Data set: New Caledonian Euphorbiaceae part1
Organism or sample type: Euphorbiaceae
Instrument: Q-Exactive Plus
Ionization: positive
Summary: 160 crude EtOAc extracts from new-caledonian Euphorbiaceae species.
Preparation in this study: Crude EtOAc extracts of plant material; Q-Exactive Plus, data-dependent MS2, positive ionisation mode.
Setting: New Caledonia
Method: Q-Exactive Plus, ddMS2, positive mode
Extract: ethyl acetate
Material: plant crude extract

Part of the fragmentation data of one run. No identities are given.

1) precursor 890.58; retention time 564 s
[532.243] 1000, [533.246] 958, [561.241] 509, [560.238] 481, [504.248] 363, [516.248] 347, [517.251] 325, [593.267] 325, [531.240] 320, [505.253] 285, [551.257] 284, [592.264] 281, [550.252] 275, [486.239] 270, [487.246] 218, [534.250] 192, [515.242] 175, [559.235] 155, [503.243] 151, [611.278] 144, [485.233] 140, [549.246] 136, [522.263] 131, [610.273] 130, [562.243] 121, [477.216] 108, [523.267] 105, [476.212] 100

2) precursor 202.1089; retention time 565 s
[161.082] 1000, [120.056] 169, [202.109] 136, [179.093] 63, [93.045] 60, [162.088] 55, [79.030] 42, [121.064] 41, [119.061] 37, [134.071] 33, [145.102] 28

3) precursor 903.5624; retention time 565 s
[538.258] 1000, [565.245] 808, [503.245] 804, [537.251] 751, [521.257] 380, [547.234] 282, [566.250] 244, [504.249] 218, [539.261] 174, [607.255] 151, [465.229] 143, [493.269] 139, [519.240] 124, [548.240] 122, [466.237] 103, [625.266] 99, [492.206] 97, [491.201] 96, [581.278] 94, [494.268] 94, [522.259] 92, [520.248] 83, [451.212] 78, [501.232] 70, [564.234] 66, [477.274] 64, [523.234] 63, [579.260] 63

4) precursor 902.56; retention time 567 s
[565.246] 1000, [503.246] 828, [538.258] 789, [537.252] 725, [521.257] 367, [547.235] 284, [519.239] 234, [607.258] 154, [491.202] 151, [493.267] 139, [501.233] 135, [492.206] 111, [566.250] 106, [625.268] 100, [563.230] 96, [465.228] 90, [529.222] 88, [581.278] 86, [564.237] 85, [520.248] 75, [517.226] 68, [579.260] 68, [504.244] 65, [69.071] 63, [466.238] 61, [518.233] 58, [494.271] 57, [523.232] 55

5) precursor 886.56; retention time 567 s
[531.240] 1000, [559.234] 524, [503.245] 375, [591.260] 339, [515.245] 324, [549.250] 256, [485.234] 219, [547.234] 134, [609.271] 130, [521.260] 117, [548.241] 104, [475.210] 96, [541.224] 84, [459.217] 64, [513.229] 50, [477.225] 47, [607.255] 47, [486.202] 43, [550.257] 42, [579.261] 41, [608.262] 40, [502.237] 39, [504.254] 39, [536.242] 36, [69.071] 29, [492.256] 28, [535.228] 28, [501.229] 28

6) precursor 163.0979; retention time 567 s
[122.072] 1000, [54.035] 873, [163.098] 868, [136.087] 629, [81.045] 597, [121.064] 102, [95.061] 98, [97.076] 71, [80.037] 69, [113.964] 65, [140.082] 58, [121.076] 46, [137.090] 42, [123.075] 38, [135.105] 33, [68.050] 33, [55.038] 32, [107.086] 28, [146.071] 27, [120.056] 25, [82.053] 24

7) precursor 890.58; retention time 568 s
[532.242] 1000, [533.245] 983, [561.240] 523, [560.237] 476, [531.239] 352, [504.248] 339, [516.248] 337, [593.267] 304, [592.263] 303, [550.252] 296, [517.251] 280, [486.238] 273, [551.257] 270, [505.252] 259, [534.248] 229, [487.244] 194, [515.243] 174, [559.234] 157, [549.247] 152, [485.233] 148, [611.278] 148, [503.245] 141, [610.272] 129, [522.264] 122, [562.245] 121, [476.211] 118, [543.230] 109, [594.267] 107

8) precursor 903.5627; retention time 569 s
[538.257] 1000, [537.250] 802, [565.245] 757, [503.245] 733, [521.256] 425, [547.234] 268, [566.249] 255, [504.250] 200, [539.262] 198, [607.257] 183, [493.266] 167, [465.229] 137, [625.265] 126, [548.241] 116, [522.263] 114, [519.238] 111, [494.266] 109, [581.278] 105, [501.231] 104, [492.201] 99, [466.235] 99, [491.198] 88, [606.249] 74, [523.232] 66, [520.244] 66, [564.232] 62, [579.257] 61, [608.253] 56

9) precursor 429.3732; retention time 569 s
[165.091] 1000, [57.071] 209, [191.107] 158, [163.112] 154, [71.086] 153, [205.122] 131, [177.091] 114, [149.096] 97, [166.095] 89, [85.102] 85, [95.086] 71, [69.070] 68, [81.070] 66, [219.138] 60, [164.083] 52, [175.112] 51, [109.102] 50, [83.086] 47, [311.294] 45, [187.112] 40, [97.102] 23, [167.071] 23, [201.127] 22

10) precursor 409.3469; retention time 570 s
[409.347] 1000, [227.143] 689, [83.086] 647, [69.071] 419, [81.070] 375, [95.086] 269, [269.190] 261, [97.101] 224, [57.071] 217, [71.086] 197, [173.096] 186, [109.101] 173, [111.117] 173, [107.086] 157, [135.116] 150, [215.143] 144, [201.127] 98, [121.101] 86, [55.055] 76, [85.102] 73, [213.127] 73, [161.096] 71, [391.333] 66, [241.158] 66, [199.148] 59, [93.070] 58, [255.174] 57, [149.132] 56

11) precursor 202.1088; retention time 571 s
[161.082] 1000, [120.056] 171, [202.109] 121, [179.093] 68, [162.087] 59, [93.045] 48, [79.030] 44, [121.064] 39, [145.101] 32, [134.072] 32, [68.050] 29, [159.117] 29, [119.060] 26, [175.098] 21, [95.061] 20

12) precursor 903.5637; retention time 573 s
[538.257] 1000, [537.250] 882, [565.245] 715, [503.245] 691, [521.255] 428, [547.232] 295, [607.254] 221, [566.249] 210, [539.262] 193, [625.267] 188, [504.251] 182, [493.264] 141, [522.256] 118, [494.269] 112, [465.228] 111, [548.236] 108, [466.234] 106, [581.274] 95, [523.233] 91, [451.212] 79, [101.071] 77, [477.271] 48, [492.213] 43, [81.070] 42, [608.252] 42, [579.259] 37, [83.086] 37, [520.248] 36

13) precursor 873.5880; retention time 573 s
[813.567] 1000, [873.586] 683, [814.570] 466, [593.275] 285, [533.255] 204, [594.278] 187, [534.257] 143, [461.229] 114, [459.216] 98, [473.232] 73, [460.224] 72, [575.262] 34, [595.275] 31, [487.248] 30, [462.235] 29, [81.070] 28, [85.076] 27, [93.070] 26, [107.086] 26, [147.044] 26, [474.236] 26, [841.561] 24, [517.258] 23, [516.250] 23, [814.435] 22, [105.070] 22, [95.086] 22, [69.070] 22

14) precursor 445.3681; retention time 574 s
[69.070] 1000, [57.071] 932, [137.060] 912, [139.075] 812, [83.086] 709, [71.086] 606, [97.102] 554, [81.070] 456, [95.086] 424, [151.075] 364, [165.091] 333, [417.373] 325, [109.101] 309, [85.102] 305, [55.055] 293, [111.117] 247, [107.086] 211, [165.055] 192, [149.133] 190, [207.138] 189, [193.122] 181, [121.101] 174, [135.117] 171, [399.364] 169, [177.091] 166, [93.070] 160, [149.096] 154, [189.127] 97

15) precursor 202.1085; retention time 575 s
[161.082] 1000, [120.056] 184, [202.109] 106, [64.013] 105, [162.086] 72, [179.093] 58, [79.030] 52, [93.045] 49, [134.071] 41, [159.117] 34, [95.061] 32, [68.050] 31, [121.063] 31, [145.101] 27, [175.098] 27

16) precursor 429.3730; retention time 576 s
[165.091] 1000, [57.071] 201, [163.112] 152, [71.086] 148, [177.091] 144, [205.123] 132, [191.107] 119, [149.096] 95, [85.102] 80, [164.083] 68, [95.086] 62, [175.112] 62, [219.138] 61, [64.072] 54, [166.095] 53, [81.071] 46, [69.071] 35, [83.086] 35, [109.101] 34, [201.128] 33, [187.112] 31, [159.117] 28, [215.144] 25, [97.102] 23, [137.096] 23, [173.132] 22, [233.154] 20

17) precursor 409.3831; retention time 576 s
[95.086] 1000, [109.102] 890, [81.070] 615, [121.101] 542, [123.117] 513, [149.133] 473, [137.133] 462, [135.117] 448, [107.086] 446, [69.071] 324, [163.148] 275, [191.180] 243, [147.117] 237, [93.070] 237, [119.086] 228, [57.071] 220, [203.180] 217, [141.055] 188, [83.086] 173, [161.133] 170, [217.195] 162, [175.148] 161, [133.101] 159, [67.055] 152, [189.164] 102, [55.055] 86, [97.102] 82, [105.070] 78

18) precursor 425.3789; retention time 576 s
[109.065] 1000, [97.065] 911, [109.102] 717, [95.086] 637, [121.102] 455, [81.070] 417, [135.117] 397, [69.071] 360, [149.132] 338, [133.101] 323, [83.086] 320, [123.117] 306, [189.164] 287, [147.117] 249, [107.086] 247, [119.086] 223, [145.102] 219, [93.070] 200, [163.148] 200, [159.117] 192, [57.071] 183, [161.133] 177, [105.071] 161, [97.102] 108, [67.055] 92, [173.132] 90, [175.149] 89, [137.133] 87

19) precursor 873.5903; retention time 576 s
[813.569] 1000, [873.589] 710, [814.572] 394, [593.277] 254, [533.256] 195, [534.260] 152, [594.280] 133, [461.233] 96, [460.225] 83, [535.243] 78, [575.267] 74, [459.218] 63, [519.241] 36, [81.071] 27, [473.234] 27, [93.071] 27, [785.571] 26, [515.244] 25, [595.267] 23, [105.070] 23, [547.267] 21, [520.252] 21, [517.258] 21, [845.589] 20

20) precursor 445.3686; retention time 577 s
[139.075] 1000, [57.071] 747, [69.071] 719, [83.086] 620, [81.070] 541, [71.086] 487, [97.102] 481, [95.086] 478, [137.060] 367, [107.086] 273, [111.117] 272, [109.101] 253, [55.055] 245, [85.102] 243, [151.076] 229, [165.091] 225, [93.070] 216, [135.117] 214, [165.055] 214, [121.102] 208, [149.133] 183, [123.117] 181, [417.371] 181, [67.055] 171, [177.091] 122, [111.081] 118, [149.096] 116, [123.081] 115

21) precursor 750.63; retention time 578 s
[750.632] 1000, [81.070] 14, [95.086] 14, [58.066] 14, [135.117] 13, [316.186] 13, [67.055] 12, [109.102] 12, [87.092] 11, [79.055] 11, [69.070] 10, [190.799] 9, [101.071] 9, [745.760] 9, [93.071] 8, [231.763] 8, [278.764] 8

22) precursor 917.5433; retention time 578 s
[474.205] 1000, [533.217] 521, [506.232] 451, [475.211] 362, [561.253] 259, [534.223] 237, [519.197] 180, [547.232] 171, [487.214] 171, [473.196] 150, [649.265] 122, [507.233] 106, [589.247] 105, [607.252] 102, [620.261] 80, [529.224] 75, [501.228] 71, [560.240] 68, [562.252] 60, [488.217] 59, [520.202] 57, [588.237] 56, [650.264] 32, [548.241] 29, [559.227] 29, [605.236] 28, [81.070] 28, [463.213] 27

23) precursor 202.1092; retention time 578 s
[161.082] 1000, [120.056] 141, [202.109] 114, [162.086] 68, [179.093] 57, [93.045] 51, [79.029] 41, [121.064] 39, [145.101] 35, [134.071] 35, [64.097] 33, [159.117] 33, [119.060] 24, [95.061] 22, [68.050] 22

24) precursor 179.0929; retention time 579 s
[137.082] 1000, [95.061] 271, [56.014] 216, [97.040] 162, [179.093] 146, [110.072] 82, [136.087] 64, [138.102] 56, [68.050] 45, [138.086] 43, [112.087] 41, [161.082] 40, [120.056] 39, [97.076] 37, [137.105] 25

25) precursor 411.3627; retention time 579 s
[411.362] 1000, [81.070] 703, [95.086] 551, [69.070] 412, [135.117] 356, [175.112] 297, [71.086] 290, [109.101] 284, [107.086] 256, [57.071] 251, [161.096] 250, [83.086] 239, [97.065] 233, [121.065] 232, [85.102] 231, [121.101] 222, [163.148] 217, [97.102] 200, [177.163] 174, [163.112] 168, [123.117] 163, [93.070] 158, [149.132] 155, [275.273] 154, [147.117] 140, [157.101] 136, [111.117] 126, [149.096] 122

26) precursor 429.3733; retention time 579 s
[165.091] 1000, [57.071] 162, [205.122] 142, [163.112] 135, [71.086] 132, [164.083] 119, [191.107] 115, [177.091] 113, [149.096] 91, [85.102] 75, [166.094] 61, [95.086] 59, [219.138] 58, [175.112] 58, [81.070] 52, [69.071] 42, [109.101] 37, [187.112] 34, [83.086] 33, [201.127] 31, [159.117] 25, [173.132] 25, [177.127] 25, [97.102] 25, [311.294] 22, [137.096] 21, [189.128] 20

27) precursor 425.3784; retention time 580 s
[97.065] 1000, [109.065] 975, [95.086] 361, [109.101] 280, [81.070] 279, [69.070] 241, [107.086] 222, [121.101] 221, [147.117] 220, [83.086] 211, [135.117] 182, [97.102] 169, [57.071] 164, [149.133] 157, [123.117] 149, [123.080] 125, [145.100] 84, [93.070] 79, [159.117] 69, [163.148] 59, [187.148] 57, [201.163] 56, [191.179] 54, [189.164] 52, [119.086] 52, [161.132] 49, [111.117] 49, [133.101] 48

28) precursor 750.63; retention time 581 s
[750.630] 1000, [236.151] 11, [81.070] 8, [109.101] 6, [465.356] 6, [95.086] 6, [652.188] 6, [69.071] 5

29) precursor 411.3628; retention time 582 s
[411.362] 1000, [81.070] 674, [95.086] 394, [161.096] 294, [71.086] 277, [135.117] 271, [175.112] 262, [69.070] 249, [57.071] 246, [85.102] 238, [109.101] 218, [163.148] 217, [97.065] 200, [83.086] 188, [107.086] 180, [121.101] 168, [275.273] 164, [177.163] 156, [149.132] 155, [97.101] 149, [163.111] 146, [149.096] 145, [93.070] 143, [123.117] 132, [111.117] 124, [157.102] 74, [137.132] 70, [67.055] 68

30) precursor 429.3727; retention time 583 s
[165.091] 1000, [57.071] 166, [163.112] 137, [71.086] 129, [177.091] 125, [191.107] 113, [205.122] 108, [164.083] 98, [149.095] 94, [311.295] 75, [95.086] 71, [85.102] 66, [81.070] 61, [166.094] 54, [69.070] 50, [175.112] 45, [219.137] 45, [83.086] 43, [109.101] 39, [187.111] 31, [139.076] 27
